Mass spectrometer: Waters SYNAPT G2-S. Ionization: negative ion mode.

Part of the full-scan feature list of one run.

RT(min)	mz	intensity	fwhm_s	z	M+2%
8.82	702.543	4.9e2	11	-	-
8.82	966.525	4.7e2	10	-	-
8.83	741.344	1.1e3	22	-	-
8.83	595.282	8.4e2	25	-	-
8.83	951.546	6.3e2	6	-	-
8.83	193.080	6.3e2	11	-	-
8.83	701.529	6.2e2	16	-	-
8.83	855.656	5.5e2	39	-	-
8.83	785.370	5.2e2	8	-	-
8.83	784.510	5.0e2	24	-	-
8.85	641.197	1.1e3	52	-	-
8.85	780.560	9.7e2	26	-	-
8.85	614.337	6.6e2	26	-	-
8.85	929.532	5.5e2	21	-	-
8.85	844.479	5.3e2	11	-	-
8.85	735.351	5.1e2	10	-	-
8.87	799.666	1.4e3	62	-	-
8.87	660.254	1.4e3	33	-	-
8.87	926.524	9.3e2	7	-	-
8.87	874.561	8.2e2	26	-	-
8.87	791.356	6.1e2	21	-	-
8.88	612.328	1.1e3	44	-	-
8.88	882.438	7.4e2	10	-	-
8.88	744.365	7.0e2	10	-	-
8.88	834.609	6.7e2	43	-	-
8.88	816.572	6.2e2	26	-	-
8.90	951.531	1.2e3	26	-	-
8.90	664.195	1.1e3	13	-	-
8.90	925.502	1.0e3	28	-	-
8.90	794.504	9.0e2	22	-	-
8.90	735.331	8.5e2	13	-	-
8.90	634.333	5.8e2	19	-	-
8.90	804.629	5.4e2	11	-	-
8.92	772.582	1.3e3	83	-	-
8.92	590.343	8.9e2	54	-	-
8.92	688.337	7.8e2	10	-	-
8.92	761.578	7.5e2	38	-	-
8.92	929.602	7.3e2	41	-	-
8.92	248.581	6.8e2	32	-	-
8.92	724.337	6.7e2	24	-	-
8.94	681.324	1.4e3	29	-	-
8.94	713.311	1.4e3	4	-	-
8.94	699.332	1.2e3	25	-	-
8.94	586.277	9.9e2	23	-	-
8.94	419.256	8.9e2	142	-	-
8.94	329.248	8.2e2	41	-	-
8.94	667.306	8.1e2	25	-	-
8.94	343.156	5.8e2	5	-	-
8.95	816.509	8.6e2	44	-	-
8.95	832.660	8.2e2	18	-	-
8.97	871.536	1.2e3	14	-	-
8.97	780.588	1.0e3	92	-	-
8.97	858.616	9.6e2	59	-	-
8.97	507.327	8.3e2	75	-	-
8.97	521.306	8.2e2	21	-	-
8.97	815.501	7.5e2	36	-	-
8.97	771.636	7.0e2	63	-	-
8.97	923.494	6.8e2	10	-	-
9.00	752.552	1.1e3	70	-	-
9.00	1021.521	9.6e2	61	-	-
9.00	331.264	8.7e2	70	-	-
9.00	780.361	8.4e2	18	-	-
9.00	846.426	8.3e2	20	-	-
9.00	796.512	7.6e2	7	-	-
9.00	788.391	7.3e2	16	-	-
9.02	965.518	1.4e3	26	-	-
9.02	872.557	1.2e3	53	1	-
9.02	912.563	9.0e2	21	-	-
9.02	857.390	7.7e2	25	-	-
9.02	305.248	6.4e2	11	-	-
9.02	904.537	6.3e2	21	-	-
9.02	1001.552	6.2e2	7	-	-
9.02	900.441	6.2e2	11	-	-
9.03	255.233	1.4e3	24	-	-
9.03	530.318	1.3e3	28	-	-
9.03	899.491	1.2e3	21	-	-
9.03	829.395	1.0e3	44	-	-
9.03	924.498	1.0e3	23	-	-
9.03	638.274	9.8e2	73	-	-
9.03	867.453	8.6e2	17	1	-
9.03	944.487	7.1e2	24	-	-
9.03	379.156	6.4e2	12	-	-
9.03	816.574	6.1e2	10	-	-
9.05	773.586	8.7e2	17	-	-
9.05	890.460	8.5e2	29	-	-
9.07	671.336	1.3e3	24	-	-
9.07	552.308	1.2e3	47	-	-
9.07	716.577	1.1e3	127	-	-
9.07	455.187	1.0e3	5	-	-
9.07	755.359	9.5e2	33	-	-
9.07	749.351	8.2e2	29	-	-
9.07	846.545	7.0e2	29	-	-
9.07	871.406	6.8e2	21	-	-
9.07	1023.540	5.7e2	10	-	-
9.07	451.265	5.3e2	9	-	-
9.08	540.329	1.3e3	102	-	-
9.08	899.437	9.9e2	32	-	-
9.08	898.425	9.2e2	11	-	-
9.08	570.318	8.7e2	9	-	-
9.08	698.511	8.2e2	41	-	-
